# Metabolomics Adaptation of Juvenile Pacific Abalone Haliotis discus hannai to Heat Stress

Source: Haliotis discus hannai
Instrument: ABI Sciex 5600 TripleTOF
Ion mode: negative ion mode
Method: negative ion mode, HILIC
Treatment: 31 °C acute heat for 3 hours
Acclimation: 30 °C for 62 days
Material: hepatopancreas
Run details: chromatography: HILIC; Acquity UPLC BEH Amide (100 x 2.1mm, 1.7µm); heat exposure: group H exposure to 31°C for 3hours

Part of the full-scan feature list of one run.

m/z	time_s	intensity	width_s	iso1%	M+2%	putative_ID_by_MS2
282.084	19	5.3e4	2	23	-
283.083	19	3.7e4	2	27	-
666.095	21	2.3e4	3	44	-
90.014	21	1.8e4	2	-	-
355.212	21	2.3e5	2	17	-
227.007	21	9.7e4	3	-	-
183.014	21	1.9e4	3	-	-
98.954	21	1.8e4	2	-	-
248.986	22	1.8e5	5	2	-
341.196	22	9.3e4	2	-	-
369.191	22	4.0e4	2	24	-
251.052	22	2.3e4	2	-	-
321.227	23	6.5e4	2	-	-
135.977	23	5.7e4	3	-	-
371.207	23	1.9e4	4	-	-
265.162	23	2.0e6	4	11	3
309.189	23	2.5e5	3	5	-
294.198	23	1.6e5	3	-	-
295.192	23	4.6e4	3	-	-
671.418	23	3.6e4	2	38	-
307.173	24	7.5e4	3	18	-
209.096	24	1.7e4	2	-	-
126.911	25	4.5e6	3	-	-
380.732	25	1.4e5	2	-	-
397.245	25	7.2e4	2	27	-
403.050	25	5.5e4	3	29	-
400.199	25	2.6e4	3	-	-
279.140	25	2.3e4	5	-	-
425.278	25	2.3e4	3	-	-
349.891	25	1.8e4	4	-	-
339.216	25	8.3e6	3	18	4
275.073	25	6.1e4	3	-	-
441.276	25	4.0e4	2	-	-
285.018	25	3.3e4	14	16	-
469.314	25	2.7e4	3	35	-
277.162	25	1.7e4	3	-	-
325.201	26	3.8e6	3	17	4
311.184	26	1.6e6	3	18	5
283.114	26	9.0e4	2	-	-
278.864	26	2.8e4	3	-	-
297.168	27	3.1e5	3	17	-
249.093	27	8.6e4	2	-	-
269.099	27	6.6e4	2	-	-
229.065	27	5.0e4	3	-	-
247.052	27	3.4e4	3	-	-
119.982	27	1.1e6	3	2	3
353.196	27	4.8e5	3	17	-
79.962	27	2.3e5	3	-	-
112.991	27	9.0e4	3	-	-
68.999	27	6.3e4	2	-	-
111.952	27	5.7e4	3	-	-
289.126	27	1.9e4	3	-	-
163.049	28	2.0e5	2	8	-
459.098	28	5.0e4	3	26	-
91.059	28	4.6e4	3	-	-
236.108	28	2.7e4	3	-	-
190.060	28	2.4e4	2	-	-
199.456	28	1.9e4	2	-	-
198.457	28	1.9e4	2	-	-
129.062	29	3.1e5	3	6	-
528.954	29	1.7e5	3	18	6
227.049	29	5.7e4	2	-	-
319.247	29	5.1e4	4	20	-
559.359	29	4.0e4	3	-	-
469.320	29	1.8e4	3	-	-
203.023	29	1.7e4	3	-	-
147.019	29	1.9e5	2	5	6
305.230	29	8.9e4	3	18	-
99.013	29	8.3e4	3	-	-
190.975	29	6.2e4	3	-	-
174.031	29	2.7e4	3	-	-
367.177	29	2.6e4	4	18	-
721.541	29	2.1e4	2	46	-
451.093	29	1.6e4	2	-	-
291.214	30	1.8e5	3	15	-
355.212	30	1.7e5	4	20	-
223.039	30	3.8e4	5	-	-
487.095	30	3.4e4	4	-	-
213.033	30	3.1e4	2	-	-
303.105	30	2.2e4	3	-	-
276.219	30	1.9e4	3	-	-
239.071	30	1.7e4	5	-	-
421.062	31	3.0e5	5	17	3	C22H11F2N2O5-
341.195	31	6.9e4	4	19	-
309.294	32	6.5e5	2	17	-
657.449	32	3.7e5	2	38	8
443.360	32	2.6e5	2	23	-
199.016	32	1.2e5	3	9	-
325.217	32	6.6e4	4	-	-
730.567	32	4.8e4	3	44	-
531.265	32	4.7e4	4	44	16
460.332	32	4.4e4	2	-	-
693.428	32	2.3e4	2	-	-
547.263	32	2.1e4	4	44	-
717.475	32	2.0e4	2	-	-
437.312	33	6.4e5	2	23	-
281.262	33	4.3e5	3	18	-
303.247	33	4.0e5	3	18	-
435.297	33	3.0e5	2	-	-
415.325	33	2.7e5	2	-	-
